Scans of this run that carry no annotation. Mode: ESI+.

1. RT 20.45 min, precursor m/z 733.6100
184.084 999
185.090 304
186.072 107
715.764 170

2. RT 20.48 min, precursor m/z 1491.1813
731.632 488
760.609 721
774.702 87
943.680 999

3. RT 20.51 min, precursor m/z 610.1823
149.045 152
221.085 280
239.095 115
266.999 74
281.051 166
285.010 245
299.062 160
355.070 999
400.985 141
415.037 106
418.996 56

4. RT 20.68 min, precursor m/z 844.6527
184.128 167
785.461 197
786.628 999

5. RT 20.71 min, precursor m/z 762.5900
184.063 999
185.097 258
186.097 104
378.315 45

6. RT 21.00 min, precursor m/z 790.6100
125.000 41
184.073 999
185.077 418
186.078 422
187.081 85

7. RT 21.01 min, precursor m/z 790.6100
184.038 999
185.066 471
186.044 376
187.032 99

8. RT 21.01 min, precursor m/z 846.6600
184.031 237
787.564 155
788.596 999
808.629 143
809.601 75

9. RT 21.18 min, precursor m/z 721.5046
184.068 999
280.292 198
434.359 44
506.488 57
567.628 43
580.597 298
597.617 360
607.784 90
634.698 79
639.618 44
663.497 452
664.854 81
704.767 51

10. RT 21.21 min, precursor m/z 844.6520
184.083 114
785.605 387
786.695 999

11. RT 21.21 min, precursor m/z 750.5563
146.982 105
184.073 546
185.077 114
439.206 50
495.266 675
551.328 999
607.391 578
663.454 116

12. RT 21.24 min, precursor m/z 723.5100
184.144 79
598.577 148
599.617 335
608.399 60
625.653 204
663.526 444
664.536 999
705.747 70

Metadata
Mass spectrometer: LTQ Velos ETD
Study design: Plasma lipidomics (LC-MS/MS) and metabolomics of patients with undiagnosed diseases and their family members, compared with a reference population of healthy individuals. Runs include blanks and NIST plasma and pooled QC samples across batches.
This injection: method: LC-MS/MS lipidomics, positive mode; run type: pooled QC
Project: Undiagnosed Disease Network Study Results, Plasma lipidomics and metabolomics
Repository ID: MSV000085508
